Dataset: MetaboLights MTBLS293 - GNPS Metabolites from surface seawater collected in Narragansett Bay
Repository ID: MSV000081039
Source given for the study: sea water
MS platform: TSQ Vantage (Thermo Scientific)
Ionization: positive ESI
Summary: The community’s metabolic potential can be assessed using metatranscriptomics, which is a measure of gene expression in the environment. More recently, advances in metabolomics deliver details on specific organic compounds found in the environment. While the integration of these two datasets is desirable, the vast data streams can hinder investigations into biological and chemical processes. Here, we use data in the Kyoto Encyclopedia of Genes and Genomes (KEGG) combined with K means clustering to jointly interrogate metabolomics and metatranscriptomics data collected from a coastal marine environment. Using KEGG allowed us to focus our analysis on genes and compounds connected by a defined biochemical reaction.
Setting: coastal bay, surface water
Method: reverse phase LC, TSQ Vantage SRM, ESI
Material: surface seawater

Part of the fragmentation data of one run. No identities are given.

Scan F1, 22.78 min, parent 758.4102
410.480/100,
506.264/72,
509.383/40,
622.318/38,
624.823/49,
698.260/47,
702.174/58,
714.350/54,
720.288/63,
740.114/60

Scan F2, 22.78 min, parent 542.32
184.142/100,
312.978/10,
358.204/14,
359.358/14,
416.258/12,
474.094/19,
496.202/39,
510.483/9,
524.404/83,
527.171/10

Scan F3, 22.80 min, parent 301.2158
173.014/20,
187.072/10,
201.125/13,
209.115/12,
223.075/13,
237.118/21,
241.145/28,
255.129/28,
265.162/57,
283.097/100

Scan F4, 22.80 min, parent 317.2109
136.953/7,
209.113/4,
245.152/5,
255.311/12,
259.286/5,
265.100/9,
273.279/10,
283.314/12,
291.223/6,
301.173/100

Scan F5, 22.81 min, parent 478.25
321.891/31,
332.937/21,
362.227/20,
379.168/19,
397.242/52,
401.029/28,
419.041/28,
460.494/79,
468.827/100,
469.810/53

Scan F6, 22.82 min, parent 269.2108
155.021/21,
156.023/30,
252.126/100

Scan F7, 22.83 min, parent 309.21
291.182/100,
292.185/13

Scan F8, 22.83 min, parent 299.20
171.209/10,
197.126/10,
211.156/12,
213.236/12,
229.028/22,
239.237/18,
253.177/28,
257.135/12,
263.281/38,
281.134/100

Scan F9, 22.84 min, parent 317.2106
176.865/5,
226.247/7,
229.236/7,
232.136/6,
254.211/9,
264.003/5,
272.164/7,
276.944/8,
282.222/34,
300.124/100

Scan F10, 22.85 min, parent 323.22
231.262/9,
235.188/5,
251.205/6,
268.214/8,
279.326/4,
287.254/6,
291.221/100,
292.335/6,
295.315/36,
305.211/26

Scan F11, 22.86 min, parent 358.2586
130.054/52,
147.965/45,
149.072/16,
279.181/13,
299.245/52,
313.145/88,
317.191/23,
327.074/19,
340.024/13,
341.203/100

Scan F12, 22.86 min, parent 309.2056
150.948/3,
291.142/28,
292.149/100,
293.166/5,
309.206/37

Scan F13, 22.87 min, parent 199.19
82.894/11,
97.076/10,
106.965/11,
143.093/14,
153.062/27,
156.962/16,
163.069/9,
170.938/12,
181.113/100,
187.125/11

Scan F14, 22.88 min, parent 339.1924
173.163/10,
205.145/13,
211.186/10,
256.180/18,
274.985/11,
283.111/9,
303.197/16,
307.275/20,
320.282/14,
321.133/100

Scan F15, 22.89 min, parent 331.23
144.911/7,
237.083/14,
249.187/7,
257.213/8,
259.157/8,
277.251/8,
281.306/25,
295.219/10,
299.191/63,
313.144/100

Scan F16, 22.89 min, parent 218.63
159.136/36,
163.107/20,
173.015/25,
176.013/20,
176.992/87,
183.233/23,
200.054/26,
201.087/69,
203.168/100,
204.029/25

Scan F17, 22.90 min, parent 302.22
196.083/19,
200.104/26,
242.156/22,
245.268/19,
256.249/40,
260.152/24,
265.243/24,
266.162/98,
283.284/42,
284.171/100

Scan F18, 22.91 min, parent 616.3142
294.944/71,
387.308/55,
415.325/66,
518.307/67,
555.644/45,
560.148/46,
573.662/100,
579.996/95,
581.254/83,
599.426/97

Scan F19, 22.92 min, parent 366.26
171.119/7,
221.140/8,
263.180/6,
281.277/32,
299.143/21,
306.994/15,
313.342/18,
325.254/19,
331.291/100,
348.123/17

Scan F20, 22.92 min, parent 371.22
129.078/27,
146.979/30,
241.033/31,
259.067/57,
272.209/16,
273.226/28,
301.301/14,
339.243/24,
341.409/19,
353.130/100

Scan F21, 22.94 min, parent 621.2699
313.299/62,
492.023/65,
501.842/61,
519.303/43,
522.984/32,
525.059/53,
549.286/31,
585.449/100,
585.990/30,
603.890/37

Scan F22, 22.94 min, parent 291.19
147.040/11,
151.051/20,
179.113/14,
207.233/9,
227.183/12,
245.217/15,
249.198/14,
255.047/24,
263.130/11,
273.135/100

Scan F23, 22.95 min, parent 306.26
145.020/14,
166.981/6,
265.168/11,
271.277/4,
274.301/4,
288.172/30,
288.957/100,
297.220/4

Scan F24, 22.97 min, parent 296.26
165.136/4,
243.210/8,
255.049/3,
260.269/4,
261.310/24,
275.324/5,
278.119/29,
279.128/100

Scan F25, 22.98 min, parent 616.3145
290.077/8,
293.323/8,
483.297/6,
499.049/9,
511.032/5,
534.999/5,
571.466/11,
581.106/12,
599.125/100,
600.173/20

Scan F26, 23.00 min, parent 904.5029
316.335/100,
376.293/97,
551.419/21,
583.999/53,
602.199/21,
603.398/25,
628.751/19,
788.781/44,
808.379/25,
887.192/71

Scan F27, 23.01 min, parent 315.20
185.083/17,
186.971/39,
201.037/12,
241.043/22,
261.059/10,
269.303/28,
279.264/14,
283.204/12,
293.260/12,
297.097/100

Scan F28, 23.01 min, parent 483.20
211.228/46,
215.002/26,
313.082/35,
385.049/100,
419.109/36,
423.386/45,
437.352/59,
438.480/35,
464.270/44,
465.312/48

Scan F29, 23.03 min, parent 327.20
214.944/16,
227.979/16,
232.939/19,
235.193/10,
250.877/8,
267.049/13,
271.135/9,
295.276/61,
299.087/13,
309.183/100

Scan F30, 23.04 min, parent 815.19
516.906/38,
572.972/64,
580.574/99,
587.408/47,
588.654/53,
589.667/50,
653.785/100,
752.618/30,
796.444/33,
797.487/56

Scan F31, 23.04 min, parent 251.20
155.018/20,
167.064/7,
171.051/12,
177.041/12,
195.027/12,
200.977/10,
208.838/10,
215.126/20,
219.071/12,
233.110/100

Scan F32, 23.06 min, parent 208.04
98.125/11,
124.010/12,
138.149/14,
148.139/17,
148.815/74,
165.126/35,
166.077/49,
166.951/83,
190.014/100,
191.182/26

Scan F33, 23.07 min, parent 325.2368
155.132/3,
215.147/23,
233.109/45,
251.156/7,
265.234/4,
268.086/21,
269.087/100,
283.309/4,
289.098/8,
307.156/37

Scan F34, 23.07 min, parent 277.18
161.079/32,
193.030/13,
203.137/14,
209.145/10,
217.064/13,
227.108/100,
231.153/12,
235.179/17,
245.127/85,
259.100/59

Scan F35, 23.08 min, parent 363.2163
208.995/45,
219.132/19,
246.970/18,
297.131/29,
305.079/23,
313.226/26,
329.158/46,
331.167/39,
345.226/100,
346.079/18

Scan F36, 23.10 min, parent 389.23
161.068/14,
189.102/100,
293.014/6,
311.121/11,
326.279/8,
329.123/12,
345.289/6,
346.333/9,
371.195/22,
371.984/23

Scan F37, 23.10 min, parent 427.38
129.059/28,
234.147/7,
268.955/100,
286.978/32,
292.108/7,
301.160/11,
324.236/21,
381.075/10,
391.102/9,
409.181/34

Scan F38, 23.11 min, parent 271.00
155.125/6,
156.013/8,
225.893/100,
239.000/6,
252.092/30,
253.200/19

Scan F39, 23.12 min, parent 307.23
159.135/11,
173.100/17,
187.061/10,
215.130/100,
217.146/13,
233.122/38,
265.058/51,
271.121/14,
289.118/43,
290.115/13

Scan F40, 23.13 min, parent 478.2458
185.173/25,
331.987/28,
348.197/31,
364.272/33,
380.915/26,
396.424/23,
419.258/30,
421.214/27,
423.277/48,
461.150/100

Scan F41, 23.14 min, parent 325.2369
215.052/30,
216.113/20,
228.112/13,
228.991/11,
233.074/53,
234.182/94,
269.046/15,
270.068/24,
308.264/100,
309.072/13

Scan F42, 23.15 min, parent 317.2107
185.172/6,
187.039/8,
203.039/9,
204.999/22,
229.153/13,
247.164/5,
263.175/10,
271.051/6,
281.135/24,
299.170/100

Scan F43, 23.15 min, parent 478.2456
281.813/88,
362.665/71,
364.297/71,
379.766/52,
396.142/69,
397.920/100,
420.488/63,
459.131/66,
460.489/50,
461.385/70

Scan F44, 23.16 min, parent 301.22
159.151/12,
173.019/15,
199.249/13,
223.155/9,
237.232/13,
238.942/9,
241.076/22,
255.188/33,
265.204/56,
283.165/100

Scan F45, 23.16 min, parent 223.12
141.140/11,
176.927/100,
181.107/4,
205.192/10,
207.192/9,
208.151/5

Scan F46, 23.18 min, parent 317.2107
186.183/7,
203.014/6,
204.258/6,
205.044/6,
206.005/19,
230.220/24,
264.053/8,
274.095/5,
282.095/48,
300.172/100

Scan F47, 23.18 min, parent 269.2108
154.998/18,
155.999/33,
214.106/4,
225.839/10,
252.037/100

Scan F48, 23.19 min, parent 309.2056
151.088/3,
235.133/68,
291.132/100,
292.167/4

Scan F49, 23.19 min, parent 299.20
171.108/12,
185.108/12,
199.146/12,
201.226/9,
211.205/14,
215.019/10,
225.085/14,
228.970/35,
263.197/30,
281.145/100

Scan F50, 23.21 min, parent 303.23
145.081/13,
161.112/17,
173.112/15,
175.075/14,
183.124/13,
185.145/14,
187.048/36,
257.192/15,
267.242/27,
285.220/100

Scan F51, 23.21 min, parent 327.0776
154.122/20,
214.954/43,
216.028/100,
229.055/57,
230.209/64,
233.027/48,
234.019/79,
292.018/21,
309.182/19,
310.138/42

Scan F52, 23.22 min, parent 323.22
185.054/7,
231.107/8,
249.055/19,
253.222/4,
267.174/4,
268.266/4,
282.051/5,
291.173/100,
295.159/21,
305.150/41

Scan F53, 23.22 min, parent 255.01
87.922/100,
130.043/16,
157.058/7,
195.147/11,
197.139/7,
205.035/9,
209.175/14,
213.059/13,
236.027/16,
237.098/64

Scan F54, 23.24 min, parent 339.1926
173.080/20,
247.071/19,
256.313/37,
259.118/16,
265.295/16,
297.090/24,
307.185/24,
321.065/100,
321.840/20,
324.004/19

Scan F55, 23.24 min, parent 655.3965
339.173/100,
355.128/6,
498.985/5,
550.606/7,
580.905/6,
583.151/5,
595.264/8,
596.824/9,
623.210/5,
637.488/19

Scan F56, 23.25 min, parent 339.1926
135.066/70,
174.883/39,
215.210/46,
228.235/30,
274.131/26,
282.285/28,
311.830/36,
322.320/100,
324.128/43,
324.911/38

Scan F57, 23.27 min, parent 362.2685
132.974/3,
264.221/7,
287.349/5,
289.120/5,
299.197/3,
317.056/100,
334.263/3,
343.076/5,
344.120/16,
344.930/11

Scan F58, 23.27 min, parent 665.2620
339.015/100,
383.951/31,
502.286/28,
516.066/43,
548.997/43,
582.644/38,
608.317/67,
620.855/31,
647.034/47,
647.837/56

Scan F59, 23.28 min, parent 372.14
129.052/29,
146.962/25,
233.036/16,
259.087/78,
259.984/34,
326.922/100,
331.246/16,
353.058/33,
354.051/31,
355.212/17

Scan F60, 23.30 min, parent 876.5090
699.916/13,
721.502/10,
787.357/31,
805.399/55,
812.098/33,
823.328/100,
826.225/12,
830.422/15,
840.654/13,
841.202/24
